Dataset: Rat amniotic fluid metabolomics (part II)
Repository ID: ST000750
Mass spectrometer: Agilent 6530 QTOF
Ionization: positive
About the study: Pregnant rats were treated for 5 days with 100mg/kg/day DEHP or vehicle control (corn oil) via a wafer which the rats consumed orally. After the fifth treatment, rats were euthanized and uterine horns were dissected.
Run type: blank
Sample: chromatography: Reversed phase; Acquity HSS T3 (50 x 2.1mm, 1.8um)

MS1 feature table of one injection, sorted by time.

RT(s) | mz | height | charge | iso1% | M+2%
1266 | 389.198 | 6.0e3 | - | - | -
1267 | 333.203 | 1.3e4 | 1 | 23 | -
1268 | 129.980 | 9.9e3 | - | - | -
1268 | 349.171 | 7.1e3 | - | - | -
1268 | 341.213 | 4.9e3 | - | - | -
1268 | 311.220 | 4.2e3 | - | - | -
1268 | 397.236 | 7.7e3 | 1 | 32 | -
1268 | 253.215 | 6.3e3 | 1 | 19 | -
1268 | 175.603 | 3.7e3 | 2 | 36 | -
1270 | 365.210 | 1.4e4 | 1 | 35 | -
1270 | 265.178 | 1.3e4 | 1 | 19 | -
1271 | 289.660 | 6.2e3 | 2 | 40 | -
1271 | 358.278 | 1.1e4 | - | - | -
1271 | 143.992 | 9.6e3 | - | - | -
1271 | 198.625 | 9.5e3 | - | - | -
1271 | 540.366 | 7.5e3 | 1 | 33 | -
1271 | 178.113 | 7.2e3 | - | - | -
1271 | 562.347 | 3.6e3 | - | - | -
1272 | 355.223 | 9.9e3 | 1 | 23 | -
1272 | 309.209 | 6.6e3 | - | - | -
1272 | 299.256 | 3.7e3 | - | - | -
1272 | 269.210 | 7.3e3 | 1 | 18 | -
1273 | 110.009 | 7.2e3 | - | - | -
1273 | 402.357 | 4.9e3 | - | - | -
1273 | 317.210 | 3.8e3 | - | - | -
1275 | 371.327 | 4.8e3 | - | - | -
1275 | 393.308 | 4.6e3 | 1 | 34 | -
1275 | 413.268 | 4.4e3 | 1 | 31 | -
1275 | 372.348 | 1.5e4 | 1 | 32 | -
1275 | 142.987 | 3.7e3 | - | - | -
1276 | 116.986 | 1.3e4 | - | - | -
1276 | 383.225 | 6.3e3 | 1 | 28 | -
1278 | 278.144 | 7.7e3 | - | - | -
1278 | 237.118 | 5.2e3 | 1 | 17 | -
1279 | 422.325 | 8.0e3 | - | - | -
1279 | 492.308 | 3.8e3 | 1 | 43 | -
1279 | 552.257 | 3.3e3 | - | - | -
1281 | 474.357 | 3.9e3 | - | - | -
1281 | 249.183 | 4.3e3 | 1 | 20 | 24
1282 | 295.224 | 2.4e4 | 1 | 20 | -
1282 | 255.231 | 1.0e4 | 1 | 21 | -
1282 | 311.193 | 8.1e3 | 1 | 27 | -
1282 | 297.239 | 3.7e3 | - | - | -
1282 | 247.227 | 5.6e3 | - | - | -
1282 | 335.213 | 4.9e3 | - | - | -
1284 | 450.359 | 1.3e4 | 1 | 32 | -
1284 | 333.203 | 4.3e3 | - | - | -
1284 | 331.261 | 4.1e3 | 1 | 37 | -
1285 | 397.237 | 8.1e3 | 1 | 28 | -
1285 | 299.141 | 4.6e3 | - | - | -
1285 | 289.179 | 3.8e3 | - | - | -
1286 | 421.234 | 1.2e4 | 1 | 24 | -
1286 | 373.235 | 5.0e3 | - | - | -
1286 | 360.362 | 4.4e3 | 1 | 34 | -
1286 | 399.251 | 3.7e3 | - | - | -
1286 | 341.211 | 9.9e3 | 1 | 22 | -
1286 | 301.216 | 7.9e3 | 1 | 25 | -
1286 | 142.983 | 4.2e3 | - | - | -
1286 | 371.222 | 3.6e3 | - | - | -
1286 | 351.135 | 3.5e3 | - | - | -
1286 | 351.245 | 3.3e3 | - | - | -
1287 | 398.363 | 1.3e4 | 1 | 31 | -
1287 | 296.227 | 4.4e3 | - | - | -
1287 | 323.245 | 4.4e3 | - | - | -
1288 | 317.209 | 1.8e4 | 1 | 22 | -
1288 | 367.232 | 3.6e3 | - | - | -
1289 | 323.251 | 4.5e3 | - | - | -
1289 | 253.213 | 4.2e3 | - | - | -
1289 | 207.173 | 3.8e3 | - | - | -
1289 | 347.217 | 3.4e3 | - | - | -
1289 | 313.235 | 1.6e4 | 1 | 20 | -
1289 | 613.266 | 1.5e4 | 1 | 43 | 17
1289 | 623.342 | 1.0e4 | 1 | 38 | 13
1289 | 349.234 | 8.8e3 | - | - | -
1289 | 583.755 | 7.3e3 | 1 | 23 | -
1289 | 581.240 | 5.8e3 | 1 | 61 | -
1289 | 405.262 | 3.6e3 | - | - | -
1290 | 667.276 | 6.7e3 | 1 | 42 | -
1290 | 631.277 | 5.9e3 | 1 | 47 | -
1290 | 369.150 | 5.1e3 | - | - | -
1290 | 659.272 | 5.0e3 | 1 | 49 | -
1290 | 605.239 | 4.4e3 | 1 | 46 | -
1290 | 448.340 | 1.6e4 | 1 | 30 | -
1290 | 333.198 | 8.4e3 | - | - | -
1290 | 369.145 | 5.0e3 | - | - | -
1290 | 381.207 | 3.5e3 | - | - | -
1290 | 318.211 | 3.5e3 | - | - | -
1291 | 376.219 | 4.2e3 | - | - | -
1291 | 179.606 | 4.2e3 | - | - | -
1291 | 144.568 | 3.6e3 | - | - | -
1291 | 315.192 | 1.1e4 | - | - | -
1291 | 503.332 | 3.5e3 | 1 | 36 | -
1291 | 310.240 | 3.4e3 | - | - | -
1291 | 429.266 | 3.4e3 | - | - | -
1292 | 88.953 | 3.8e3 | - | - | -
1292 | 551.193 | 1.4e4 | - | - | -
1292 | 343.225 | 9.5e3 | - | - | -
1292 | 531.224 | 6.4e3 | 1 | 28 | -
1292 | 306.099 | 4.6e3 | - | - | -
1292 | 463.237 | 4.3e3 | - | - | -
1292 | 547.188 | 3.7e3 | - | - | -
1293 | 278.640 | 8.0e3 | - | - | -
1293 | 401.749 | 4.6e3 | 2 | 43 | -
1293 | 368.353 | 3.8e3 | - | - | -
1293 | 518.325 | 1.2e4 | - | - | -
1293 | 540.310 | 8.6e3 | 1 | 38 | -
1293 | 285.128 | 3.6e3 | - | - | -
1294 | 471.281 | 1.1e4 | - | - | -
1294 | 295.608 | 1.0e4 | - | - | -
1294 | 283.134 | 9.5e3 | - | - | -
1294 | 548.249 | 8.2e3 | 1 | 29 | 38
1294 | 261.619 | 6.6e3 | 2 | 29 | -
1294 | 255.629 | 5.8e3 | 2 | 34 | -
1294 | 477.774 | 5.0e3 | - | - | -
1294 | 337.840 | 4.9e3 | - | - | -
1294 | 774.407 | 4.9e3 | 1 | 43 | -
1294 | 720.929 | 3.4e3 | 2 | 90 | -
1294 | 552.259 | 1.8e4 | 1 | 35 | 12
1294 | 104.107 | 1.4e4 | - | - | -
1294 | 957.591 | 1.2e4 | 1 | 56 | 18
1294 | 262.618 | 9.3e3 | - | - | -
1294 | 558.279 | 6.6e3 | 1 | 30 | -
1294 | 506.266 | 6.3e3 | - | - | -
1294 | 498.273 | 5.2e3 | - | - | -
1294 | 282.133 | 4.4e3 | - | - | -
1294 | 496.275 | 4.0e3 | - | - | -
1295 | 416.316 | 8.2e3 | - | - | -
1295 | 472.280 | 5.5e3 | - | - | -
1295 | 456.308 | 3.6e3 | - | - | -
1296 | 542.324 | 2.4e4 | 1 | 32 | 9
1296 | 564.307 | 2.3e4 | 1 | 35 | -
1296 | 290.639 | 1.4e4 | 2 | 37 | -
1296 | 467.277 | 1.1e4 | - | - | -
1296 | 449.776 | 5.2e3 | - | - | -
1296 | 255.232 | 5.1e3 | - | - | -
1297 | 341.210 | 1.2e4 | 1 | 22 | -
1297 | 445.296 | 6.4e3 | 1 | 37 | -
1297 | 311.195 | 6.0e3 | - | - | -
1297 | 360.289 | 3.6e3 | - | - | -
1297 | 477.255 | 1.2e4 | 1 | 32 | -
1297 | 317.209 | 1.0e4 | 1 | 21 | -
1297 | 431.251 | 7.2e3 | 1 | 31 | -
1298 | 295.225 | 2.6e4 | 1 | 20 | -
1298 | 277.215 | 1.4e4 | 1 | 19 | -
1298 | 337.239 | 8.8e3 | - | - | -
1298 | 397.237 | 7.4e3 | 1 | 36 | -
1298 | 322.268 | 7.3e3 | - | - | -
1298 | 281.214 | 6.8e3 | - | - | -
1298 | 309.236 | 5.9e3 | - | - | -
1298 | 313.237 | 5.5e3 | - | - | -
1298 | 176.096 | 5.4e3 | - | - | -
1298 | 476.370 | 5.3e3 | - | - | -
1298 | 369.159 | 5.0e3 | - | - | -
1298 | 415.279 | 3.4e3 | - | - | -
1298 | 293.209 | 9.4e3 | 1 | 22 | -
1298 | 500.279 | 6.4e3 | - | - | -
1298 | 304.236 | 4.9e3 | - | - | -
1298 | 196.609 | 3.7e3 | 2 | 38 | -
1299 | 323.251 | 6.4e3 | 1 | 28 | -
1299 | 263.133 | 1.1e4 | 1 | 17 | -
1300 | 304.158 | 4.4e3 | - | - | -
1300 | 365.227 | 4.1e3 | - | - | -
1300 | 551.193 | 2.3e4 | 1 | 35 | -
1300 | 315.194 | 9.2e3 | - | - | -
1300 | 529.210 | 7.5e3 | 1 | 28 | -
1301 | 452.373 | 9.0e3 | - | - | -
1301 | 373.236 | 5.4e3 | - | - | -
1301 | 347.222 | 3.4e3 | 1 | 31 | -
1301 | 140.962 | 3.9e3 | - | - | -
1301 | 249.184 | 3.6e3 | - | - | -
1302 | 249.181 | 3.4e3 | - | - | -
1302 | 183.601 | 2.2e4 | 2 | 22 | -
1302 | 304.245 | 1.7e4 | - | - | -
1302 | 215.059 | 1.7e4 | - | - | -
1302 | 332.279 | 9.4e3 | - | - | -
1302 | 204.114 | 7.3e3 | 2 | 28 | -
1302 | 429.292 | 5.9e3 | - | - | -
1302 | 511.323 | 5.3e3 | 1 | 51 | -
1302 | 168.030 | 5.1e3 | - | - | -
1302 | 397.305 | 4.1e3 | - | - | -
1302 | 306.697 | 3.4e3 | - | - | -
1303 | 256.086 | 1.8e4 | - | - | -
1303 | 287.221 | 1.7e4 | 1 | 18 | -
1303 | 69.070 | 1.4e4 | - | - | -
1303 | 297.242 | 1.0e4 | 1 | 21 | -
1303 | 325.181 | 8.7e3 | - | - | -
1303 | 318.264 | 8.3e3 | - | - | -
1303 | 168.097 | 4.9e3 | 2 | 21 | -
1303 | 359.736 | 3.4e3 | - | - | -
1303 | 431.251 | 1.9e4 | 1 | 28 | -
1303 | 236.640 | 1.9e4 | 2 | 33 | -
1303 | 279.226 | 9.7e3 | - | - | -
1303 | 227.635 | 9.4e3 | 2 | 30 | -
1303 | 484.320 | 7.6e3 | 1 | 41 | 17
1303 | 369.383 | 6.6e3 | 1 | 35 | -
1303 | 490.264 | 6.0e3 | - | - | -
1303 | 475.292 | 5.7e3 | - | - | -
1303 | 421.747 | 5.3e3 | 2 | 57 | -
1304 | 474.785 | 8.7e3 | 1 | 24 | -
1304 | 807.572 | 5.1e3 | 1 | 53 | -
1304 | 292.158 | 4.0e3 | - | - | -
1304 | 602.279 | 3.4e3 | - | - | -
1304 | 631.422 | 6.2e3 | 1 | 40 | -
1304 | 287.627 | 3.8e3 | - | - | -
1305 | 486.786 | 5.4e3 | - | - | -
1305 | 487.298 | 4.7e3 | - | - | -
1305 | 537.304 | 4.0e3 | - | - | -
1305 | 438.308 | 3.7e3 | - | - | -
1305 | 477.316 | 2.4e4 | 1 | 31 | -
1305 | 455.322 | 1.5e4 | 1 | 35 | 17
1305 | 359.200 | 9.6e3 | - | - | -
1305 | 247.148 | 7.1e3 | 2 | 37 | -
1305 | 365.216 | 6.8e3 | - | - | -
1305 | 450.756 | 5.4e3 | - | - | -
1305 | 299.144 | 3.7e3 | - | - | -
1305 | 366.213 | 3.4e3 | - | - | -
1306 | 285.138 | 1.9e4 | 1 | 21 | -
1306 | 439.310 | 1.8e4 | - | - | -
1306 | 476.280 | 1.3e4 | - | - | -
1306 | 327.152 | 1.1e4 | 1 | 29 | -
1306 | 298.136 | 1.0e4 | - | - | -
1306 | 561.299 | 1.0e4 | 2 | 63 | -
1306 | 140.583 | 9.6e3 | - | - | -
1306 | 296.132 | 9.6e3 | 1 | 24 | -
1306 | 327.231 | 9.3e3 | - | - | -
1306 | 549.301 | 8.8e3 | 2 | 61 | -
1306 | 326.167 | 6.6e3 | - | - | -
1306 | 300.129 | 6.3e3 | - | - | -
1306 | 299.626 | 5.9e3 | - | - | -
1306 | 161.098 | 5.8e3 | - | - | -
1306 | 271.162 | 5.5e3 | - | - | -
1306 | 298.628 | 5.1e3 | - | - | -
1306 | 257.617 | 4.9e3 | 2 | 28 | -
1306 | 626.279 | 4.8e3 | 1 | 50 | -
1306 | 296.208 | 4.0e3 | - | - | -
1306 | 780.450 | 3.9e3 | 1 | 45 | -
1306 | 307.122 | 3.8e3 | - | - | -
1306 | 300.626 | 3.6e3 | - | - | -
1306 | 439.761 | 3.6e3 | - | - | -
1306 | 437.324 | 3.5e3 | - | - | -
1306 | 397.702 | 3.5e3 | - | - | -
1306 | 473.254 | 2.2e4 | 1 | 31 | -
1306 | 400.379 | 1.5e4 | 1 | 29 | -
1306 | 515.771 | 6.8e3 | 1 | 42 | -
1307 | 257.227 | 9.5e3 | - | - | -
1307 | 265.626 | 8.7e3 | 2 | 38 | -
1307 | 307.230 | 6.6e3 | - | - | -
1307 | 535.225 | 6.4e3 | - | - | -
1307 | 535.314 | 4.5e3 | - | - | -
1307 | 385.379 | 4.4e3 | - | - | -
1307 | 503.771 | 3.5e3 | - | - | -
1307 | 512.335 | 1.1e4 | 1 | 37 | -
1307 | 534.318 | 9.1e3 | - | - | -
1307 | 335.234 | 4.0e3 | - | - | -
1308 | 500.280 | 1.7e4 | - | - | -
1308 | 269.618 | 7.8e3 | - | - | -
1308 | 323.252 | 7.1e3 | - | - | -
1308 | 373.237 | 6.6e3 | 1 | 27 | -
1308 | 501.294 | 6.5e3 | - | - | -
1308 | 286.237 | 3.8e3 | - | - | -
1308 | 230.120 | 3.7e3 | - | - | -
1308 | 308.223 | 3.4e3 | - | - | -
1308 | 504.307 | 2.5e4 | - | - | -
1308 | 337.226 | 1.5e4 | - | - | -
1308 | 281.245 | 1.2e4 | - | - | -
1308 | 505.331 | 8.6e3 | - | - | -
1308 | 299.259 | 6.7e3 | 1 | 26 | -
1308 | 261.147 | 5.4e3 | - | - | -
1308 | 351.246 | 3.7e3 | - | - | -
1309 | 260.640 | 1.5e4 | - | - | -
1309 | 537.318 | 5.4e3 | - | - | -
1309 | 426.758 | 4.9e3 | 2 | 68 | -
1309 | 507.314 | 4.3e3 | 1 | 45 | -
1309 | 491.770 | 3.6e3 | - | - | -
1309 | 415.764 | 1.0e4 | - | - | -
1310 | 104.107 | 1.6e4 | - | - | -
1310 | 574.265 | 8.0e3 | 1 | 34 | 44
1310 | 276.625 | 7.9e3 | - | - | -
1310 | 268.636 | 6.9e3 | - | - | -
1310 | 525.300 | 5.5e3 | 2 | 59 | -
1310 | 258.650 | 4.1e3 | 2 | 51 | -
1310 | 521.310 | 4.0e3 | - | - | -
1310 | 355.517 | 3.9e3 | - | - | -
1310 | 568.252 | 3.9e3 | - | - | -
1310 | 987.638 | 3.9e3 | 1 | 60 | -
1310 | 275.627 | 1.8e4 | 2 | 29 | -
1310 | 578.278 | 1.8e4 | 1 | 29 | 10
1310 | 274.627 | 1.3e4 | 2 | 36 | -
1310 | 308.616 | 7.8e3 | - | - | -
1310 | 522.290 | 7.7e3 | - | - | -
1310 | 532.281 | 7.7e3 | - | - | -
1310 | 584.292 | 6.5e3 | 1 | 39 | -
1310 | 524.292 | 5.9e3 | 2 | 64 | -
1310 | 759.956 | 5.3e3 | 2 | 76 | -
1310 | 426.754 | 5.2e3 | 2 | 65 | -
1310 | 274.127 | 4.2e3 | - | - | -
1310 | 522.784 | 3.4e3 | - | - | -
1310 | 295.617 | 3.4e3 | - | - | -
1311 | 274.125 | 4.7e3 | - | - | -
1311 | 452.279 | 9.7e3 | - | - | -
1311 | 245.618 | 3.8e3 | - | - | -
1312 | 417.752 | 1.1e4 | 2 | 64 | -
1312 | 505.340 | 8.1e3 | - | - | -
1312 | 295.225 | 8.0e3 | - | - | -
1312 | 255.231 | 3.7e3 | - | - | -
1312 | 359.191 | 1.9e4 | 1 | 21 | -
1312 | 309.216 | 1.1e4 | - | - | -
1312 | 285.222 | 1.0e4 | 1 | 25 | -
1312 | 191.607 | 5.5e3 | - | - | -
1312 | 327.236 | 5.2e3 | - | - | -
1312 | 377.170 | 4.0e3 | - | - | -
1312 | 325.216 | 3.7e3 | - | - | -
1313 | 477.320 | 2.4e4 | 1 | 28 | -
1313 | 345.239 | 1.8e4 | - | - | -
1313 | 331.227 | 9.1e3 | - | - | -
1313 | 493.296 | 5.2e3 | - | - | -
1313 | 291.212 | 5.1e3 | - | - | -
1313 | 346.250 | 4.2e3 | - | - | -
1313 | 437.323 | 4.1e3 | - | - | -
1313 | 493.804 | 3.8e3 | - | - | -
1313 | 392.312 | 3.7e3 | - | - | -
1313 | 369.240 | 1.5e4 | 1 | 23 | -
1313 | 331.224 | 9.5e3 | - | - | -
1313 | 247.145 | 8.7e3 | - | - | -
1313 | 469.265 | 7.7e3 | 1 | 35 | -
1313 | 481.793 | 7.1e3 | - | - | -
1313 | 469.358 | 4.6e3 | 1 | 41 | -
1313 | 361.225 | 4.6e3 | - | - | -
1313 | 368.237 | 3.4e3 | - | - | -
1314 | 297.241 | 7.3e3 | - | - | -
1314 | 443.299 | 6.5e3 | 1 | 31 | -
1314 | 349.237 | 6.1e3 | - | - | -
1314 | 329.247 | 5.5e3 | 1 | 27 | -
1314 | 320.227 | 4.8e3 | - | - | -
1314 | 255.647 | 3.7e3 | 2 | 46 | -
1314 | 305.246 | 2.3e4 | 1 | 22 | -
1314 | 454.385 | 1.1e4 | - | - | -
1314 | 355.225 | 7.6e3 | - | - | -
1314 | 277.212 | 4.5e3 | - | - | -
1314 | 353.260 | 4.0e3 | - | - | -
1314 | 144.982 | 3.7e3 | - | - | -
1315 | 341.266 | 9.9e3 | - | - | -
1315 | 142.988 | 5.3e3 | - | - | -
1316 | 600.280 | 6.3e3 | 1 | 38 | 42
1316 | 321.624 | 9.4e3 | 2 | 38 | -
1316 | 487.324 | 8.6e3 | 1 | 33 | -
1316 | 785.968 | 7.9e3 | 2 | 93 | -
1316 | 397.309 | 7.2e3 | 1 | 33 | -
1316 | 287.134 | 5.2e3 | - | - | -
1316 | 594.266 | 3.7e3 | - | - | -
1317 | 604.292 | 2.5e4 | 1 | 33 | 10
1317 | 798.977 | 2.5e4 | 2 | 91 | -
1317 | 287.634 | 2.1e4 | 2 | 32 | -
1317 | 548.300 | 1.5e4 | 2 | 62 | -
1317 | 289.632 | 1.5e4 | 2 | 46 | -
1317 | 573.306 | 9.5e3 | 2 | 62 | -
1317 | 281.645 | 9.4e3 | - | - | -
1317 | 801.983 | 8.9e3 | 1 | 45 | -
1317 | 558.295 | 8.8e3 | - | - | -
1317 | 487.320 | 8.3e3 | 1 | 34 | -
1317 | 372.527 | 6.5e3 | 3 | 69 | -
1317 | 240.101 | 6.3e3 | - | - | -
1317 | 271.659 | 5.4e3 | - | - | -
1317 | 832.968 | 4.9e3 | 2 | 95 | -
1317 | 547.799 | 4.5e3 | - | - | -
1317 | 622.266 | 3.7e3 | 1 | 38 | -
1317 | 290.633 | 3.6e3 | - | - | -
1317 | 807.966 | 3.4e3 | 1 | 74 | 58
1317 | 574.287 | 3.3e3 | - | - | -
1317 | 810.975 | 9.3e3 | 2 | 102 | -
1317 | 779.969 | 8.1e3 | 2 | 98 | -
1317 | 561.302 | 5.0e3 | - | - | -
1317 | 528.300 | 3.5e3 | - | - | -
1318 | 104.107 | 1.9e4 | - | - | -
1318 | 518.300 | 1.1e4 | - | - | -
1318 | 560.299 | 6.8e3 | 2 | 57 | -
1318 | 518.790 | 6.7e3 | - | - | -
1318 | 791.969 | 6.5e3 | 2 | 81 | -
1318 | 559.300 | 5.3e3 | - | - | -
1318 | 822.973 | 4.8e3 | 2 | 85 | -
1318 | 813.978 | 4.4e3 | 2 | 95 | -
1318 | 562.288 | 3.7e3 | - | - | -
1318 | 997.624 | 3.7e3 | 1 | 59 | -
1318 | 532.309 | 1.8e4 | 2 | 61 | -
1318 | 500.278 | 1.5e4 | - | - | -
1318 | 501.296 | 1.3e4 | 2 | 41 | -
1318 | 563.311 | 1.3e4 | 2 | 72 | -
1318 | 300.634 | 1.1e4 | 2 | 36 | -
1318 | 628.292 | 7.7e3 | 1 | 42 | -
1318 | 499.287 | 5.5e3 | 2 | 49 | -
1318 | 269.627 | 5.0e3 | - | - | -
1318 | 538.303 | 4.9e3 | 2 | 65 | -
1318 | 789.954 | 3.5e3 | 2 | 78 | -
1318 | 380.527 | 3.3e3 | - | - | -
1318 | 597.284 | 3.3e3 | - | - | -
1319 | 258.625 | 1.8e4 | 2 | 31 | -
1319 | 530.292 | 1.0e4 | 2 | 54 | -
1319 | 509.332 | 7.9e3 | 1 | 54 | -
1319 | 507.307 | 6.6e3 | - | - | -
1319 | 268.628 | 4.7e3 | - | - | -
